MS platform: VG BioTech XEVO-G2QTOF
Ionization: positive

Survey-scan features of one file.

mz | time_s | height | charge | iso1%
102.035 | 370 | 2.7e2 | - | -
149.933 | 370 | 1.1e2 | - | -
91.503 | 370 | 1.1e2 | - | -
111.522 | 371 | 3.0e2 | - | -
561.293 | 371 | 1.9e2 | 1 | 31
171.136 | 371 | 1.5e2 | - | -
90.508 | 371 | 1.2e2 | - | -
567.161 | 372 | 3.1e2 | - | -
498.220 | 372 | 2.8e2 | - | -
158.001 | 372 | 1.5e2 | - | -
185.151 | 372 | 1.2e2 | - | -
199.989 | 372 | 1.6e2 | - | -
293.211 | 372 | 1.1e2 | - | -
158.008 | 372 | 1.0e2 | - | -
583.214 | 372 | 1.0e2 | - | -
541.199 | 372 | 2.6e2 | - | -
130.050 | 372 | 1.4e2 | - | -
483.196 | 372 | 2.1e2 | - | -
513.206 | 372 | 1.2e2 | - | -
147.078 | 372 | 1.0e2 | - | -
493.183 | 373 | 2.1e2 | - | -
169.973 | 373 | 2.1e2 | - | -
483.207 | 373 | 1.7e2 | - | -
163.043 | 373 | 1.0e2 | - | -
186.984 | 373 | 1.3e2 | - | -
149.931 | 373 | 1.2e2 | - | -
639.184 | 373 | 1.8e2 | - | -
441.304 | 373 | 1.7e2 | - | -
565.226 | 373 | 1.1e2 | - | -
182.985 | 373 | 1.5e2 | - | -
559.228 | 373 | 1.3e2 | - | -
225.150 | 373 | 1.2e2 | - | -
147.931 | 374 | 1.9e2 | - | -
142.127 | 374 | 1.8e2 | - | -
465.226 | 374 | 1.6e2 | - | -
639.165 | 374 | 1.6e2 | - | -
512.211 | 374 | 1.4e2 | - | -
1082.907 | 374 | 1.3e2 | - | -
546.244 | 374 | 3.6e2 | - | -
541.207 | 374 | 3.2e2 | 1 | 43
158.004 | 374 | 1.3e2 | - | -
128.105 | 374 | 1.1e2 | - | -
639.176 | 374 | 2.3e2 | - | -
188.955 | 374 | 1.3e2 | - | -
441.297 | 374 | 1.1e2 | - | -
169.085 | 374 | 1.0e2 | - | -
293.217 | 375 | 1.2e2 | - | -
111.518 | 375 | 1.3e2 | - | -
169.121 | 375 | 2.3e2 | - | -
139.986 | 375 | 1.8e2 | - | -
419.212 | 375 | 1.5e2 | - | -
91.505 | 375 | 1.2e2 | - | -
148.056 | 375 | 1.1e2 | - | -
130.007 | 375 | 1.4e2 | - | -
111.522 | 376 | 2.4e2 | - | -
90.506 | 376 | 2.2e2 | - | -
676.216 | 376 | 1.5e2 | - | -
195.994 | 376 | 1.1e2 | - | -
171.135 | 376 | 1.6e2 | - | -
133.102 | 376 | 1.1e2 | - | -
674.247 | 376 | 3.0e2 | - | -
112.519 | 376 | 1.5e2 | - | -
634.300 | 376 | 1.5e2 | - | -
199.988 | 376 | 1.1e2 | - | -
610.172 | 376 | 1.1e2 | - | -
113.016 | 377 | 2.2e2 | - | -
483.245 | 377 | 1.9e2 | - | -
565.216 | 377 | 1.7e2 | - | -
481.222 | 377 | 1.4e2 | - | -
89.506 | 377 | 1.2e2 | - | -
169.084 | 377 | 1.1e2 | - | -
140.997 | 377 | 1.0e2 | - | -
197.152 | 377 | 1.0e2 | - | -
355.098 | 377 | 1.0e2 | - | -
142.121 | 377 | 1.8e2 | - | -
190.957 | 377 | 1.7e2 | - | -
602.288 | 377 | 1.0e2 | - | -
224.166 | 377 | 1.4e2 | - | -
130.967 | 377 | 3.1e2 | - | -
565.205 | 377 | 3.1e2 | - | -
184.985 | 377 | 1.7e2 | - | -
511.193 | 377 | 1.6e2 | - | -
600.300 | 378 | 3.0e2 | - | -
169.978 | 378 | 2.4e2 | - | -
745.319 | 378 | 1.6e2 | - | -
149.930 | 378 | 1.1e2 | - | -
295.229 | 378 | 1.9e2 | - | -
169.124 | 378 | 2.3e2 | - | -
442.305 | 378 | 1.5e2 | - | -
424.284 | 378 | 1.0e2 | - | -
163.039 | 379 | 2.3e2 | - | -
724.398 | 379 | 2.2e2 | - | -
573.258 | 379 | 2.1e2 | - | -
709.353 | 379 | 1.9e2 | - | -
142.121 | 379 | 1.4e2 | - | -
405.275 | 379 | 1.5e2 | - | -
110.016 | 379 | 1.3e2 | - | -
197.156 | 379 | 1.3e2 | - | -
1091.358 | 379 | 1.3e2 | - | -
1071.411 | 380 | 3.5e2 | - | -
1070.419 | 380 | 3.2e2 | - | -
324.100 | 380 | 1.2e2 | - | -
570.226 | 382 | 2.2e2 | - | -
121.102 | 382 | 2.2e2 | - | -
549.176 | 382 | 1.3e2 | - | -
169.982 | 382 | 1.1e2 | - | -
147.932 | 382 | 1.5e2 | - | -
133.101 | 382 | 1.0e2 | - | -
529.199 | 382 | 1.0e2 | - | -
128.950 | 383 | 2.2e2 | - | -
155.109 | 383 | 1.2e2 | - | -
188.958 | 383 | 1.1e2 | - | -
293.204 | 384 | 1.2e2 | - | -
537.187 | 384 | 3.2e2 | - | -
481.224 | 384 | 2.7e2 | - | -
531.216 | 384 | 1.2e2 | - | -
141.984 | 384 | 1.1e2 | - | -
186.954 | 384 | 1.7e2 | - | -
609.171 | 384 | 1.4e2 | - | -
184.987 | 384 | 2.8e2 | - | -
567.229 | 384 | 1.8e2 | - | -
516.271 | 384 | 1.8e2 | - | -
169.124 | 384 | 1.2e2 | - | -
547.194 | 384 | 1.0e2 | - | -
516.256 | 385 | 3.1e2 | - | -
169.974 | 385 | 1.8e2 | - | -
112.519 | 385 | 1.0e2 | - | -
110.017 | 385 | 2.4e2 | - | -
223.989 | 385 | 1.2e2 | - | -
527.183 | 385 | 1.0e2 | - | -
153.131 | 386 | 1.9e2 | - | -
537.207 | 386 | 1.9e2 | - | -
185.153 | 386 | 1.7e2 | - | -
549.226 | 386 | 1.6e2 | - | -
516.231 | 386 | 1.5e2 | - | -
113.015 | 386 | 1.4e2 | - | -
553.185 | 386 | 1.1e2 | - | -
515.226 | 386 | 2.4e2 | 1 | 38
130.049 | 386 | 1.3e2 | - | -
171.142 | 387 | 2.2e2 | - | -
531.196 | 387 | 1.2e2 | - | -
186.953 | 387 | 1.1e2 | - | -
503.202 | 387 | 1.1e2 | - | -
407.289 | 388 | 3.1e2 | - | -
517.213 | 388 | 2.2e2 | - | -
505.222 | 388 | 2.1e2 | - | -
186.981 | 388 | 1.1e2 | - | -
425.311 | 389 | 3.2e2 | - | -
407.307 | 389 | 1.3e2 | - | -
153.127 | 391 | 3.1e2 | - | -
437.276 | 391 | 1.5e2 | - | -
443.321 | 391 | 2.3e2 | - | -
541.210 | 391 | 2.0e2 | - | -
246.152 | 392 | 2.4e2 | - | -
186.958 | 392 | 1.8e2 | - | -
709.400 | 392 | 1.4e2 | - | -
171.147 | 392 | 1.1e2 | - | -
182.984 | 392 | 1.0e2 | - | -
111.520 | 392 | 2.7e2 | - | -
157.999 | 392 | 1.5e2 | - | -
355.105 | 392 | 1.3e2 | - | -
135.117 | 392 | 1.2e2 | - | -
553.262 | 393 | 2.8e2 | - | -
224.169 | 393 | 1.8e2 | - | -
147.932 | 393 | 1.7e2 | - | -
89.505 | 393 | 1.6e2 | - | -
139.112 | 393 | 1.5e2 | - | -
102.034 | 393 | 2.0e2 | - | -
190.957 | 393 | 1.8e2 | - | -
567.223 | 393 | 1.2e2 | - | -
535.214 | 393 | 1.1e2 | - | -
112.518 | 393 | 1.0e2 | - | -
91.504 | 393 | 1.0e2 | - | -
90.506 | 393 | 2.6e2 | - | -
589.201 | 393 | 2.1e2 | - | -
355.096 | 393 | 1.1e2 | - | -
130.049 | 393 | 1.1e2 | - | -
128.952 | 393 | 1.8e2 | - | -
149.929 | 393 | 1.1e2 | - | -
169.975 | 394 | 2.5e2 | - | -
183.138 | 394 | 1.8e2 | - | -
130.968 | 394 | 1.5e2 | - | -
195.994 | 394 | 1.3e2 | - | -
130.965 | 394 | 2.8e2 | - | -
186.955 | 394 | 2.5e2 | - | -
553.255 | 394 | 1.8e2 | - | -
142.122 | 395 | 2.8e2 | - | -
186.953 | 395 | 1.7e2 | - | -
157.122 | 395 | 1.1e2 | - | -
139.110 | 395 | 1.0e2 | - | -
139.988 | 395 | 2.0e2 | - | -
158.002 | 395 | 1.7e2 | - | -
112.517 | 395 | 1.5e2 | - | -
558.265 | 396 | 2.8e2 | - | -
512.210 | 396 | 2.3e2 | - | -
147.931 | 396 | 1.6e2 | - | -
127.039 | 396 | 1.2e2 | - | -
167.142 | 396 | 1.1e2 | - | -
334.086 | 397 | 3.6e2 | - | -
530.248 | 397 | 3.1e2 | - | -
475.170 | 397 | 2.9e2 | - | -
513.219 | 397 | 2.7e2 | - | -
326.084 | 397 | 2.6e2 | - | -
514.210 | 397 | 1.8e2 | - | -
113.018 | 397 | 1.7e2 | - | -
545.214 | 397 | 1.6e2 | - | -
451.218 | 397 | 1.3e2 | - | -
355.102 | 397 | 1.3e2 | - | -
618.306 | 397 | 1.0e2 | - | -
303.585 | 397 | 1.0e2 | - | -
530.223 | 398 | 3.2e2 | - | -
553.250 | 398 | 3.1e2 | - | -
566.157 | 398 | 2.4e2 | - | -
496.212 | 398 | 2.3e2 | - | -
183.138 | 398 | 1.6e2 | - | -
304.581 | 398 | 1.4e2 | - | -
468.248 | 400 | 2.9e2 | - | -
544.204 | 400 | 1.9e2 | - | -
295.223 | 400 | 1.7e2 | - | -
491.173 | 400 | 1.3e2 | - | -
195.992 | 401 | 1.4e2 | - | -
139.984 | 401 | 1.2e2 | - | -
184.988 | 401 | 3.3e2 | - | -
467.251 | 401 | 3.2e2 | - | -
186.957 | 402 | 2.7e2 | - | -
139.988 | 402 | 1.7e2 | - | -
140.994 | 402 | 1.1e2 | - | -
223.990 | 402 | 1.7e2 | - | -
112.519 | 402 | 1.7e2 | - | -
151.033 | 403 | 1.2e2 | - | -
153.129 | 403 | 2.0e2 | - | -
163.035 | 403 | 1.9e2 | - | -
142.119 | 403 | 1.9e2 | - | -
158.002 | 403 | 1.6e2 | - | -
295.234 | 403 | 1.3e2 | - | -
163.044 | 403 | 1.2e2 | - | -
326.089 | 403 | 1.0e2 | - | -
184.981 | 403 | 1.8e2 | - | -
130.052 | 403 | 1.1e2 | - | -
169.980 | 403 | 1.7e2 | - | -
171.143 | 404 | 1.7e2 | - | -
110.020 | 404 | 3.6e2 | - | -
495.205 | 404 | 3.3e2 | - | -
141.982 | 404 | 1.1e2 | - | -
504.203 | 404 | 2.1e2 | - | -
558.259 | 404 | 1.4e2 | - | -
496.199 | 404 | 2.6e2 | - | -
495.185 | 404 | 2.4e2 | 1 | 34
435.252 | 404 | 1.8e2 | - | -
278.639 | 404 | 1.8e2 | - | -
149.930 | 405 | 1.5e2 | - | -
169.977 | 405 | 2.3e2 | - | -
528.191 | 405 | 1.9e2 | - | -
186.978 | 405 | 1.7e2 | - | -
113.016 | 405 | 1.6e2 | - | -
188.958 | 405 | 1.5e2 | - | -
156.991 | 405 | 1.3e2 | - | -
551.173 | 405 | 1.1e2 | - | -
496.211 | 405 | 1.0e2 | - | -
547.194 | 405 | 3.6e2 | - | -
509.192 | 405 | 2.1e2 | - | -
295.227 | 405 | 1.8e2 | - | -
130.048 | 405 | 1.2e2 | - | -
167.141 | 405 | 1.0e2 | - | -
606.242 | 405 | 2.4e2 | - | -
595.258 | 405 | 1.7e2 | - | -
154.967 | 405 | 1.1e2 | - | -
495.195 | 405 | 2.7e2 | - | -
558.254 | 405 | 2.2e2 | - | -
163.038 | 405 | 2.1e2 | - | -
493.190 | 405 | 2.0e2 | - | -
171.996 | 405 | 1.4e2 | - | -
102.036 | 405 | 1.2e2 | - | -
504.216 | 406 | 2.0e2 | - | -
616.282 | 406 | 1.7e2 | - | -
223.989 | 406 | 1.6e2 | - | -
529.197 | 406 | 1.3e2 | - | -
186.959 | 406 | 1.2e2 | - | -
91.503 | 406 | 1.1e2 | - | -
449.103 | 406 | 2.1e2 | - | -
182.961 | 406 | 1.4e2 | - | -
481.213 | 406 | 2.4e2 | - | -
616.296 | 406 | 2.4e2 | - | -
510.188 | 406 | 1.1e2 | - | -
171.991 | 406 | 1.9e2 | - | -
663.183 | 406 | 1.9e2 | - | -
149.934 | 406 | 1.2e2 | - | -
142.119 | 407 | 2.2e2 | - | -
158.003 | 407 | 1.6e2 | - | -
188.959 | 407 | 1.3e2 | - | -
537.188 | 407 | 2.0e2 | - | -
516.260 | 407 | 1.9e2 | - | -
142.126 | 407 | 1.3e2 | - | -
595.250 | 407 | 1.2e2 | - | -
558.245 | 407 | 1.0e2 | - | -
110.019 | 407 | 3.3e2 | - | -
90.504 | 407 | 2.9e2 | - | -
130.965 | 407 | 2.6e2 | - | -
547.202 | 407 | 1.5e2 | - | -
139.987 | 408 | 2.0e2 | - | -
113.015 | 408 | 2.0e2 | - | -
293.211 | 408 | 1.4e2 | - | -
186.955 | 408 | 1.4e2 | - | -
544.306 | 408 | 1.3e2 | - | -
463.212 | 408 | 1.0e2 | - | -
527.183 | 408 | 3.2e2 | - | -
544.283 | 408 | 2.7e2 | - | -
171.144 | 408 | 2.0e2 | - | -
253.213 | 408 | 1.4e2 | - | -
89.506 | 408 | 1.2e2 | - | -
435.249 | 408 | 1.6e2 | - | -
355.103 | 410 | 1.4e2 | - | -
199.989 | 410 | 1.1e2 | - | -
224.163 | 410 | 1.0e2 | - | -
176.093 | 410 | 1.0e2 | - | -
510.195 | 410 | 2.7e2 | 1 | 43
603.170 | 410 | 2.0e2 | - | -
521.204 | 410 | 1.8e2 | - | -
211.171 | 410 | 1.7e2 | - | -
154.988 | 410 | 1.4e2 | - | -
141.960 | 410 | 1.4e2 | - | -
510.179 | 411 | 3.5e2 | - | -
607.154 | 411 | 3.1e2 | - | -
614.253 | 411 | 2.4e2 | - | -
439.254 | 411 | 2.0e2 | - | -
153.122 | 411 | 1.3e2 | - | -
501.196 | 411 | 2.1e2 | - | -
422.242 | 411 | 1.9e2 | - | -
147.930 | 411 | 1.4e2 | - | -
148.059 | 411 | 1.1e2 | - | -
130.009 | 411 | 1.0e2 | - | -
520.199 | 412 | 3.5e2 | - | -
393.249 | 412 | 3.0e2 | - | -
171.139 | 412 | 1.8e2 | - | -
153.127 | 412 | 2.1e2 | - | -
186.983 | 412 | 1.8e2 | - | -
113.019 | 412 | 1.4e2 | - | -
184.981 | 413 | 2.9e2 | - | -
295.230 | 413 | 1.7e2 | - | -
497.206 | 414 | 1.3e2 | - | -
163.038 | 414 | 2.4e2 | - | -
158.967 | 414 | 1.7e2 | - | -
526.217 | 414 | 1.1e2 | - | -
535.216 | 414 | 2.8e2 | - | -
169.084 | 414 | 2.6e2 | - | -
631.279 | 414 | 1.6e2 | - | -
504.299 | 415 | 2.6e2 | - | -
630.256 | 415 | 2.3e2 | - | -
181.123 | 415 | 2.1e2 | - | -
112.520 | 415 | 1.8e2 | - | -
653.332 | 415 | 1.8e2 | - | -
158.003 | 415 | 1.7e2 | - | -
111.523 | 415 | 1.7e2 | - | -
689.208 | 415 | 1.2e2 | - | -
423.283 | 415 | 2.2e2 | - | -
421.231 | 415 | 2.0e2 | - | -
183.134 | 415 | 1.9e2 | - | -
169.977 | 415 | 2.1e2 | - | -
442.306 | 415 | 1.4e2 | - | -
672.346 | 415 | 3.0e2 | - | -
405.274 | 415 | 1.1e2 | - | -
171.147 | 416 | 1.5e2 | - | -
469.255 | 416 | 1.5e2 | - | -
160.096 | 416 | 1.3e2 | - | -
193.154 | 416 | 1.2e2 | - | -
223.991 | 416 | 1.9e2 | - | -
199.988 | 416 | 1.1e2 | - | -
515.209 | 416 | 1.3e2 | - | -
163.036 | 417 | 1.5e2 | - | -
197.154 | 417 | 1.4e2 | - | -
186.958 | 417 | 1.1e2 | - | -
90.507 | 417 | 2.8e2 | - | -
142.122 | 417 | 2.7e2 | - | -
130.049 | 417 | 1.5e2 | - | -
223.987 | 419 | 1.8e2 | - | -
91.503 | 419 | 1.3e2 | - | -
149.930 | 419 | 1.2e2 | - | -
190.961 | 419 | 1.1e2 | - | -
130.970 | 419 | 1.0e2 | - | -
167.142 | 420 | 1.1e2 | - | -
211.164 | 420 | 1.1e2 | - | -
253.177 | 420 | 1.0e2 | - | -
171.992 | 420 | 1.0e2 | - | -
112.519 | 420 | 1.4e2 | - | -
149.132 | 420 | 1.1e2 | - | -
281.076 | 420 | 1.3e2 | - | -
139.987 | 421 | 2.3e2 | - | -
171.988 | 421 | 1.1e2 | - | -
149.934 | 421 | 1.0e2 | - | -
113.015 | 421 | 1.6e2 | - | -
199.172 | 421 | 1.6e2 | - | -
163.039 | 421 | 1.9e2 | - | -
185.153 | 421 | 1.8e2 | - | -
113.059 | 421 | 1.6e2 | - | -
355.106 | 421 | 1.4e2 | - | -
186.980 | 421 | 2.1e2 | - | -
223.064 | 421 | 1.8e2 | - | -
113.061 | 421 | 1.5e2 | - | -
182.986 | 421 | 1.2e2 | - | -
293.214 | 422 | 1.9e2 | - | -
